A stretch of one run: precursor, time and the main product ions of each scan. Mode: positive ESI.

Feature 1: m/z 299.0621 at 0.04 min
# +++ (above 30% of base peak)
299.0617, 285.0284, 268.9964
# ++ (5-30%)
285.3348, 283.0506, 227.0404, 181.8572, 91.0579, 79.0189

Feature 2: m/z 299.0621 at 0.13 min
# +++ (above 30% of base peak)
299.0620, 285.0280, 268.9974
# ++ (5-30%)
227.0399, 225.0442, 220.0167, 95.9850, 91.0582, 73.0472, 68.9982

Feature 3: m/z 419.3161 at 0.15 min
# +++ (above 30% of base peak)
149.0238, 85.1018, 71.0863, 57.0707
# + (below 5%)
127.0138

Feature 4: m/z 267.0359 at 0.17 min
# +++ (above 30% of base peak)
91.0581, 73.0477
# ++ (5-30%)
267.0358, 252.9835, 229.0019, 227.0231, 131.9314, 114.0738

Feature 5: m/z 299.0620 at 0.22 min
# +++ (above 30% of base peak)
299.0618, 285.0291, 268.9967
# ++ (5-30%)
220.2628, 180.9916, 134.9551, 111.0224, 91.0580, 73.0476

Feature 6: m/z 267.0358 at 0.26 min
# +++ (above 30% of base peak)
91.0581, 73.0476
# ++ (5-30%)
267.0323, 265.0221, 252.9843, 229.0018, 227.0226, 225.0449, 220.9570, 220.9326

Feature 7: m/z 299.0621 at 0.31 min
# +++ (above 30% of base peak)
299.0625, 285.0288
# ++ (5-30%)
288.9246, 283.0515, 268.9977, 91.0579, 74.0646, 73.0477, 62.9882

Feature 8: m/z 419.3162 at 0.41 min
# +++ (above 30% of base peak)
149.0236, 85.1018, 71.0863, 57.0706
# ++ (5-30%)
303.3154, 227.9762, 219.2318, 219.2057
# + (below 5%)
240.2850

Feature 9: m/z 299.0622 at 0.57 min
# +++ (above 30% of base peak)
299.0621
# ++ (5-30%)
283.0305, 281.0509, 225.2386
# + (below 5%)
285.0281, 228.9009, 167.8609, 107.0276, 91.0575, 87.0519

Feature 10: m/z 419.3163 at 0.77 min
# +++ (above 30% of base peak)
149.0235, 85.1020, 71.0863, 57.0707

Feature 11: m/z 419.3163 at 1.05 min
# +++ (above 30% of base peak)
149.0236, 85.1018, 71.0863, 57.0706
# ++ (5-30%)
366.0298, 303.3246, 220.9784

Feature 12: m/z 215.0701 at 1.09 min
# +++ (above 30% of base peak)
215.0700
# ++ (5-30%)
194.9440, 172.9926, 142.0031, 116.0534, 88.0226, 83.0861, 79.0565, 74.0972, 71.1008

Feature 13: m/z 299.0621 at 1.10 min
# +++ (above 30% of base peak)
299.0627
# ++ (5-30%)
285.0292, 283.0291, 281.0507, 74.8737, 56.0072

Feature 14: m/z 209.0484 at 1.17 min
# +++ (above 30% of base peak)
166.9857, 153.0341, 144.0020, 135.0234, 123.0240
# ++ (5-30%)
186.0111, 133.0087, 129.9863, 105.9517

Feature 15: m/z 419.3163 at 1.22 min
# +++ (above 30% of base peak)
149.0237, 85.1020, 71.0863, 57.0707
# ++ (5-30%)
249.9254, 222.7463, 58.0548

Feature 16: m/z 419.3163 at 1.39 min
# +++ (above 30% of base peak)
149.0237, 85.1019, 71.0863, 57.0707
# ++ (5-30%)
409.4275, 400.1866, 224.8640, 51.9219

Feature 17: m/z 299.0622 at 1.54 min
# +++ (above 30% of base peak)
299.0621
# ++ (5-30%)
285.0291, 283.0303, 281.0520, 266.9996
# + (below 5%)
53.0691

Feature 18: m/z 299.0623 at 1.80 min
# +++ (above 30% of base peak)
299.0619
# ++ (5-30%)
285.0276, 283.0302, 281.0506, 91.0575
# + (below 5%)
104.1124

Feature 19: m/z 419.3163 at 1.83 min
# +++ (above 30% of base peak)
149.0237, 85.1019, 71.0863, 57.0707
# ++ (5-30%)
185.8305, 146.8318, 123.9310, 89.0124

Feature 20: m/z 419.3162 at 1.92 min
# +++ (above 30% of base peak)
149.0237, 85.1019, 71.0863, 57.0707
# ++ (5-30%)
231.8573, 225.2403, 121.0377, 89.9284

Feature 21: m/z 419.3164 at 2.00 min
# +++ (above 30% of base peak)
149.0236, 85.1019, 71.0863, 57.0707
# ++ (5-30%)
373.7873, 356.7030, 303.3243, 263.2518, 56.9316

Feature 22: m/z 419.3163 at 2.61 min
# +++ (above 30% of base peak)
149.0238, 85.1021, 71.0862, 57.0707
# ++ (5-30%)
364.1517, 344.2901, 303.3115, 247.1079, 192.8749, 98.8570

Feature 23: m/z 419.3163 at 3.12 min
# +++ (above 30% of base peak)
149.0239, 85.1018, 71.0863, 57.0707
# ++ (5-30%)
387.1705, 303.3361, 167.9847

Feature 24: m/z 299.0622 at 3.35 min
# +++ (above 30% of base peak)
299.0623
# ++ (5-30%)
285.0305, 283.0293, 281.0516
# + (below 5%)
91.0577, 69.9392

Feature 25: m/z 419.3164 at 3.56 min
# +++ (above 30% of base peak)
149.0237, 85.1020, 71.0863, 57.0706
# ++ (5-30%)
410.9082, 363.0444, 179.0781, 119.0244, 104.9523, 79.0029

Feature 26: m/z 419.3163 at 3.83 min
# +++ (above 30% of base peak)
149.0237, 85.1019, 71.0863, 57.0707
# ++ (5-30%)
303.3195, 130.9927, 57.0679

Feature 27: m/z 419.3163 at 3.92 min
# +++ (above 30% of base peak)
149.0238, 85.1019, 71.0863, 57.0708
# ++ (5-30%)
303.3439, 238.1623, 204.8632, 173.1059, 147.9915

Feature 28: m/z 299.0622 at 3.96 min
# +++ (above 30% of base peak)
299.0621
# ++ (5-30%)
285.0309, 283.0307, 266.9984
# + (below 5%)
123.8739

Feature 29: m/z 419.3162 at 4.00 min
# +++ (above 30% of base peak)
149.0238, 85.1019, 71.0863, 57.0706
# ++ (5-30%)
400.2961, 303.3360, 99.0740, 54.0616

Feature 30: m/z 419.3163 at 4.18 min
# +++ (above 30% of base peak)
149.0237, 85.1018, 71.0863, 57.0707
# ++ (5-30%)
390.0425, 303.3250, 214.8087, 78.0928, 67.0870, 59.9339

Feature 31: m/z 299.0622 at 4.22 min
# +++ (above 30% of base peak)
299.0617
# ++ (5-30%)
285.0309, 283.0291, 281.0521, 225.0897, 91.0581, 73.0475
# + (below 5%)
265.0224, 258.0910, 248.8657

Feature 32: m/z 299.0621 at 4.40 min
# +++ (above 30% of base peak)
299.0619
# ++ (5-30%)
285.0295, 283.0292
# + (below 5%)
266.9989, 233.7780, 79.9702

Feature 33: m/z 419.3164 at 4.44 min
# +++ (above 30% of base peak)
149.0237, 85.1018, 71.0863, 57.0706
# ++ (5-30%)
309.8254, 303.3391

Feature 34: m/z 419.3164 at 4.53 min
# +++ (above 30% of base peak)
149.0237, 85.1018, 71.0863, 57.0707
# ++ (5-30%)
303.3442, 302.3076, 218.9376, 186.0456

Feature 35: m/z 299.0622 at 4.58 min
# +++ (above 30% of base peak)
299.0618
# ++ (5-30%)
285.0296, 283.0294, 281.0539, 220.2785, 138.9420

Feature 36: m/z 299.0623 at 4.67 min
# +++ (above 30% of base peak)
299.0623
# ++ (5-30%)
285.0281, 283.0310, 281.0514, 266.9997, 235.2228, 147.1655, 121.9159, 91.0582
# + (below 5%)
104.1273

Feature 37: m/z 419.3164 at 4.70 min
# +++ (above 30% of base peak)
149.0237, 85.1018, 71.0863, 57.0707
# ++ (5-30%)
338.9913, 303.3482, 303.1124, 149.0957, 106.0341

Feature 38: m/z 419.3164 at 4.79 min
# +++ (above 30% of base peak)
149.0238, 85.1020, 71.0863, 57.0707
# ++ (5-30%)
386.0873, 359.9726, 303.3249, 115.8489, 86.0417, 70.9924

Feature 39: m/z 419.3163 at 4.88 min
# +++ (above 30% of base peak)
149.0237, 85.1019, 71.0863, 57.0706
# ++ (5-30%)
325.0065, 167.2125, 85.8688

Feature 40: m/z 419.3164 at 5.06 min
# +++ (above 30% of base peak)
149.0236, 85.1020, 71.0862, 57.0707
# ++ (5-30%)
303.3198, 146.8360, 116.8871

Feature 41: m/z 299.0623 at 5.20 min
# +++ (above 30% of base peak)
299.0621
# ++ (5-30%)
285.0293, 283.0302, 281.0532
# + (below 5%)
73.0474

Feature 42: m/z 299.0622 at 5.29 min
# +++ (above 30% of base peak)
299.0619
# ++ (5-30%)
283.0305, 281.0530, 266.9991
# + (below 5%)
243.0556, 59.9901

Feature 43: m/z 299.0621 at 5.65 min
# +++ (above 30% of base peak)
299.0622
# ++ (5-30%)
285.1183, 285.0275, 283.0305, 281.0511, 220.2706, 172.8124, 168.0246

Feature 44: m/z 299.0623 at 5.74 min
# +++ (above 30% of base peak)
299.0622
# ++ (5-30%)
285.0292, 283.0311, 281.0545, 220.2815
# + (below 5%)
72.9289

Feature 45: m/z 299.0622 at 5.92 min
# +++ (above 30% of base peak)
299.0615
# ++ (5-30%)
285.0314, 283.0310, 281.0493, 81.9228

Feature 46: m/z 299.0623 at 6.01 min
# +++ (above 30% of base peak)
299.0620
# ++ (5-30%)
283.0311, 281.0520, 220.2812
# + (below 5%)
84.0987

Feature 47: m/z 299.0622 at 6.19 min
# +++ (above 30% of base peak)
299.0621
# ++ (5-30%)
283.0322, 254.7591, 225.0872
# + (below 5%)
128.1728, 91.0569

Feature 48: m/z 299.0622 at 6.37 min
# +++ (above 30% of base peak)
299.0620
# ++ (5-30%)
285.0292, 283.0304, 247.9527, 97.9652, 51.0722
# + (below 5%)
125.9707, 83.0390

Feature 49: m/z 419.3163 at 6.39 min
# +++ (above 30% of base peak)
149.0237, 85.1019, 71.0863, 57.0707
# ++ (5-30%)
387.0322, 372.8167, 303.3203

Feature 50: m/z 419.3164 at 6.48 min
# +++ (above 30% of base peak)
149.0238, 85.1018, 71.0863, 57.0707
# ++ (5-30%)
228.8243, 91.9230, 88.0787, 76.8881, 67.0029, 55.9914

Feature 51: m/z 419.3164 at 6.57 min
# +++ (above 30% of base peak)
149.0238, 85.1020, 71.0863, 57.0707
# ++ (5-30%)
411.6658, 403.6970, 112.0939, 83.9709
# + (below 5%)
52.9856

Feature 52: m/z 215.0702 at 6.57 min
# +++ (above 30% of base peak)
215.0702
# ++ (5-30%)
198.8394, 187.1234, 167.1953, 150.9691, 74.0970, 72.0504

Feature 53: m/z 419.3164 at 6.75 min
# +++ (above 30% of base peak)
149.0237, 85.1019, 71.0863, 57.0706
# ++ (5-30%)
374.8698, 246.0079, 141.9317, 89.9348, 67.0041

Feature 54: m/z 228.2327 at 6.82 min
# +++ (above 30% of base peak)
228.2328
# ++ (5-30%)
224.8275, 199.0088, 154.9820, 142.9821
# + (below 5%)
168.9983, 153.9875, 116.1074

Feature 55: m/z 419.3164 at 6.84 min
# +++ (above 30% of base peak)
149.0238, 85.1020, 71.0863, 57.0707
# ++ (5-30%)
389.1607, 376.3867, 298.1317, 193.8013, 122.0588, 108.0731

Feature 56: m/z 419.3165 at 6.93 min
# +++ (above 30% of base peak)
149.0237, 85.1020, 71.0863, 57.0707
# ++ (5-30%)
256.0687, 222.1445, 144.9953
# + (below 5%)
86.1060

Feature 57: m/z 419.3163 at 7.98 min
# +++ (above 30% of base peak)
149.0237, 85.1018, 71.0863, 57.0707
# ++ (5-30%)
170.9953

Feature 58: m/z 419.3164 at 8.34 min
# +++ (above 30% of base peak)
149.0237, 85.1018, 71.0863, 57.0707
# ++ (5-30%)
303.3232, 189.0266

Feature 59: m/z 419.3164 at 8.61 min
# +++ (above 30% of base peak)
149.0236, 85.1017, 71.0863, 57.0706
# ++ (5-30%)
357.0333, 303.3216, 253.7133, 234.1293, 101.9741

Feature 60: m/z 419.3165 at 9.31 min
# +++ (above 30% of base peak)
149.0237, 85.1019, 71.0863, 57.0707
# ++ (5-30%)
303.3186, 50.0617

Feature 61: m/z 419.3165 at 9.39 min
# +++ (above 30% of base peak)
149.0238, 85.1019, 71.0863, 57.0708
# ++ (5-30%)
355.1968, 303.3257, 297.8471

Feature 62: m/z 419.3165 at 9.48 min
# +++ (above 30% of base peak)
149.0238, 85.1021, 71.0863, 57.0708
# ++ (5-30%)
356.2527, 270.0459
# + (below 5%)
297.9059

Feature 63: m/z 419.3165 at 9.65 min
# +++ (above 30% of base peak)
149.0237, 85.1019, 71.0863, 57.0707
# ++ (5-30%)
303.3336, 299.2415

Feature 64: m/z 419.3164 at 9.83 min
# +++ (above 30% of base peak)
149.0236, 85.1019, 71.0863, 57.0707
# ++ (5-30%)
141.0601

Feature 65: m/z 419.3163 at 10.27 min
# +++ (above 30% of base peak)
149.0238, 85.1020, 71.0863, 57.0707
# ++ (5-30%)
303.3355, 74.9223

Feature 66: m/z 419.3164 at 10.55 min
# +++ (above 30% of base peak)
149.0238, 85.1018, 71.0863, 57.0706
# ++ (5-30%)
385.2279, 222.1361, 172.9441, 136.1804

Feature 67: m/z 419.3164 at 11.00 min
# +++ (above 30% of base peak)
149.0237, 85.1017, 71.0863, 57.0706
# ++ (5-30%)
224.8610, 67.9145, 50.0379

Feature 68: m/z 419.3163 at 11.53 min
# +++ (above 30% of base peak)
149.0236, 85.1018, 71.0863, 57.0707
# ++ (5-30%)
270.9520, 224.1861, 189.8467, 132.0344
# + (below 5%)
223.8883, 196.0548

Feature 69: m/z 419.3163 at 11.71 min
# +++ (above 30% of base peak)
149.0237, 85.1020, 71.0863, 57.0707
# ++ (5-30%)
303.3206, 272.8404, 167.0353, 138.9695

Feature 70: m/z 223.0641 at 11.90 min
# +++ (above 30% of base peak)
223.0632, 149.0234
# ++ (5-30%)
91.0582, 73.0474, 57.0706, 53.9799

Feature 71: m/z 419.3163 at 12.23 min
# +++ (above 30% of base peak)
149.0236, 85.1020, 71.0863, 57.0706
# ++ (5-30%)
307.1104, 303.3289, 261.8293, 251.0464, 167.0335, 150.9528

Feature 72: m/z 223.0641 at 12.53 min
# +++ (above 30% of base peak)
223.0633, 217.8414, 217.8152, 91.0580
# ++ (5-30%)
209.0130, 149.0119

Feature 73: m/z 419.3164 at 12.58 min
# +++ (above 30% of base peak)
149.0237, 85.1018, 71.0863, 57.0707
# ++ (5-30%)
251.0468
# + (below 5%)
183.0952, 138.8620, 52.8932

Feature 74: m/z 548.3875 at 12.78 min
# +++ (above 30% of base peak)
74.0971
# ++ (5-30%)
303.3455, 217.7927, 217.7660, 57.0706
# + (below 5%)
462.8456, 426.2672, 303.3122, 113.1324, 100.9093

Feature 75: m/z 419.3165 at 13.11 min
# +++ (above 30% of base peak)
149.0237, 85.1018, 71.0863, 57.0707
# ++ (5-30%)
307.1078, 303.3230, 251.0468
# + (below 5%)
157.8280, 133.8204, 118.8709

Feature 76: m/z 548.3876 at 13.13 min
# +++ (above 30% of base peak)
74.0972
# ++ (5-30%)
303.3519, 303.3152, 217.7863, 217.7600, 57.0706
# + (below 5%)
229.1293, 119.0003, 101.9026

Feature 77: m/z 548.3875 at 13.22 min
# +++ (above 30% of base peak)
217.7667, 74.0972
# ++ (5-30%)
303.3228, 197.7822, 57.0705
# + (below 5%)
514.9486, 383.9127

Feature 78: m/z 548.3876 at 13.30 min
# +++ (above 30% of base peak)
74.0972
# ++ (5-30%)
303.3356, 217.7835, 217.7566, 57.0706
# + (below 5%)
240.2285, 135.0804, 96.9235, 68.0542, 51.0389

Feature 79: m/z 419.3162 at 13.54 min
# +++ (above 30% of base peak)
149.0236, 85.1019, 71.0863, 57.0706
# + (below 5%)
251.0467, 75.9672, 54.9010

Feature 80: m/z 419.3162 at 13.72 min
# +++ (above 30% of base peak)
149.0239, 85.1017, 71.0863, 57.0707
# ++ (5-30%)
303.3390, 218.9957, 218.9700

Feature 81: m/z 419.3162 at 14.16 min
# +++ (above 30% of base peak)
149.0236, 85.1020, 71.0863, 57.0707
# ++ (5-30%)
389.4783, 307.1100, 303.3429, 113.9946
# + (below 5%)
331.0734, 193.1610

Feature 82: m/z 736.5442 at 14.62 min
# +++ (above 30% of base peak)
74.0972
# ++ (5-30%)
551.3250, 495.2670, 259.2110, 224.8599, 171.2050, 142.1050, 94.9055, 57.0706
# + (below 5%)
75.0577

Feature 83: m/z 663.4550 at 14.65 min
# +++ (above 30% of base peak)
551.3295, 495.2666, 439.2034, 383.1417, 327.0784
# ++ (5-30%)
607.3934, 439.2633, 321.7986, 303.3377, 57.0707

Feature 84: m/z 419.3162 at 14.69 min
# +++ (above 30% of base peak)
149.0235, 85.1020, 71.0863, 57.0707
# ++ (5-30%)
224.8682, 224.8469
# + (below 5%)
154.1760, 142.8997, 66.9599

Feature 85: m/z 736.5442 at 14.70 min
# +++ (above 30% of base peak)
74.0971
# ++ (5-30%)
551.3296, 495.2666, 439.2030, 383.1393, 57.0707
# + (below 5%)
607.3892, 327.0775, 220.0540

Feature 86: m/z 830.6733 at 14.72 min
# +++ (above 30% of base peak)
74.0972
# ++ (5-30%)
303.3215
# + (below 5%)
722.5123, 398.1469

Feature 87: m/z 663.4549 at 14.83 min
# +++ (above 30% of base peak)
551.3293, 495.2668, 439.2038, 383.1412, 327.0783
# ++ (5-30%)
607.3926, 57.0707
# + (below 5%)
251.0469, 147.1169, 55.0281

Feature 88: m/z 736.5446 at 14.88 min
# +++ (above 30% of base peak)
74.0971
# ++ (5-30%)
551.3299, 495.2654, 439.2024, 57.0707
# + (below 5%)
607.3911, 383.1415

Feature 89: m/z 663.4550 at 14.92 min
# +++ (above 30% of base peak)
551.3300, 495.2667, 439.2042, 383.1417, 327.0786
# ++ (5-30%)
607.3901, 57.0707
# + (below 5%)
495.1826, 224.1588, 55.0284

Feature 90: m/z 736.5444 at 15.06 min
# +++ (above 30% of base peak)
74.0972
# ++ (5-30%)
495.2683, 439.2027, 57.0707
# + (below 5%)
607.3882, 551.3322, 383.1431, 327.0784, 303.3214

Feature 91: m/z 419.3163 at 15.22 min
# +++ (above 30% of base peak)
149.0237, 85.1019, 71.0862, 57.0707

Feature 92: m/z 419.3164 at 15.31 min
# +++ (above 30% of base peak)
149.0237, 85.1018, 71.0863, 57.0707
# ++ (5-30%)
303.3317, 166.9820
# + (below 5%)
167.0354, 103.9667, 89.9767

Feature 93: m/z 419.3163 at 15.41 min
# +++ (above 30% of base peak)
149.0237, 85.1020, 71.0863, 57.0706
# ++ (5-30%)
222.1286, 189.2347, 142.0129, 61.9688
# + (below 5%)
111.0900

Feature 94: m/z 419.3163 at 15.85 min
# +++ (above 30% of base peak)
149.0238, 85.1019, 71.0863, 57.0707
# ++ (5-30%)
263.9620, 222.1415, 135.8363, 71.0427

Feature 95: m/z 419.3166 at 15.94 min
# +++ (above 30% of base peak)
149.0237, 85.1019, 71.0863, 57.0707
# ++ (5-30%)
303.3282, 152.0773

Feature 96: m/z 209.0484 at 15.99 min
# +++ (above 30% of base peak)
209.0485, 125.0819, 115.8497, 102.0488

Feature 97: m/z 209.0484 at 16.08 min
# +++ (above 30% of base peak)
209.0483, 125.0827
# ++ (5-30%)
138.1322

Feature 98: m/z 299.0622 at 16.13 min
# +++ (above 30% of base peak)
299.0631, 285.0285
# ++ (5-30%)
268.9971, 91.0575

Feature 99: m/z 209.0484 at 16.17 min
# +++ (above 30% of base peak)
209.0480, 125.0826
# ++ (5-30%)
104.0522, 89.9218

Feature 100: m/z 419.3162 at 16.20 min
# +++ (above 30% of base peak)
149.0238, 85.1018, 71.0863, 57.0707
# + (below 5%)
249.2827, 110.1285

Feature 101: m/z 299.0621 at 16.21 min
# +++ (above 30% of base peak)
299.0611, 285.0285, 268.9961, 220.2794, 91.0578
# ++ (5-30%)
221.9585, 165.9241

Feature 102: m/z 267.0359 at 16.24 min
# +++ (above 30% of base peak)
229.0018, 91.0579, 73.0476
# ++ (5-30%)
267.0333, 252.9839, 227.0230, 107.8542

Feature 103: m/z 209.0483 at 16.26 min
# +++ (above 30% of base peak)
209.0486, 125.0822
# ++ (5-30%)
167.0927

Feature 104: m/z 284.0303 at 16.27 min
# +++ (above 30% of base peak)
269.9738, 91.0577
# ++ (5-30%)
224.8417, 187.2364, 134.0606, 93.0763, 73.0475

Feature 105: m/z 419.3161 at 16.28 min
# +++ (above 30% of base peak)
149.0237, 85.1018, 71.0863, 57.0707
# + (below 5%)
413.0970, 99.0726

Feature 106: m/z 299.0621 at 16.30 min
# +++ (above 30% of base peak)
299.0629, 285.0293, 268.9964
# ++ (5-30%)
283.0540, 143.9237, 91.0577

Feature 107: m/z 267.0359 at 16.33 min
# +++ (above 30% of base peak)
229.0017, 220.9418, 91.0578, 73.0476
# ++ (5-30%)
267.0325, 265.0205, 252.9839, 109.1026, 57.0709

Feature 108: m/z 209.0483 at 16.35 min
# +++ (above 30% of base peak)
209.0480, 125.0825
# ++ (5-30%)
151.0234

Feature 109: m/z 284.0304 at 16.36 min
# +++ (above 30% of base peak)
270.0032, 269.9772, 91.0579
# ++ (5-30%)
267.9999, 224.8330, 73.0473, 63.9934, 60.9784

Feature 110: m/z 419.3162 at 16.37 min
# +++ (above 30% of base peak)
149.0238, 85.1018, 71.0863, 57.0707
# ++ (5-30%)
303.3176
# + (below 5%)
121.9660

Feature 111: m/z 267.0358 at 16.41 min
# +++ (above 30% of base peak)
220.9406, 91.0580, 73.0476
# ++ (5-30%)
267.0322, 252.9833, 229.0013, 227.0218, 170.0908, 130.9975

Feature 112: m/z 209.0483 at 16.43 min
# +++ (above 30% of base peak)
209.0478, 125.0825
# ++ (5-30%)
167.0936, 84.8824

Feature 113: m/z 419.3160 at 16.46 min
# +++ (above 30% of base peak)
149.0237, 85.1018, 71.0863, 57.0706
# + (below 5%)
305.1168, 264.0450

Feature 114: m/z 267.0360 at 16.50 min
# +++ (above 30% of base peak)
220.9476, 91.0580, 73.0475
# ++ (5-30%)
265.0208, 252.9837, 229.0014, 227.0237, 163.1522, 158.8265, 65.0601

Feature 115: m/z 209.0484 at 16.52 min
# +++ (above 30% of base peak)
209.0482, 125.0827
# ++ (5-30%)
178.1952, 133.8429, 97.0216, 73.0001

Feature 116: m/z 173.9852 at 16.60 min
# +++ (above 30% of base peak)
167.0558, 159.1049, 132.0811, 118.0661, 88.0223
# ++ (5-30%)
162.9890, 158.0982, 145.0890, 114.0125

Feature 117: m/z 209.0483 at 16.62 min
# +++ (above 30% of base peak)
209.0486, 167.0930, 125.0824, 81.0540, 73.0314

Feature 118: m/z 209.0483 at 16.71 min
# +++ (above 30% of base peak)
209.0481, 125.0824
# ++ (5-30%)
204.2510, 192.0930, 139.1505, 72.0407

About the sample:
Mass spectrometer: Q Exactive HF
Study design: Native metabolomics: purified E.coli CutA protein was flow-injected against cell extracts to find bound small molecules. Extracts came from E.coli BW25113 and Synechococcus elongatus PCC 7942, wild type or cutA deletion, extracted with 20% or 80% methanol, with medium controls.
Run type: blank
Study: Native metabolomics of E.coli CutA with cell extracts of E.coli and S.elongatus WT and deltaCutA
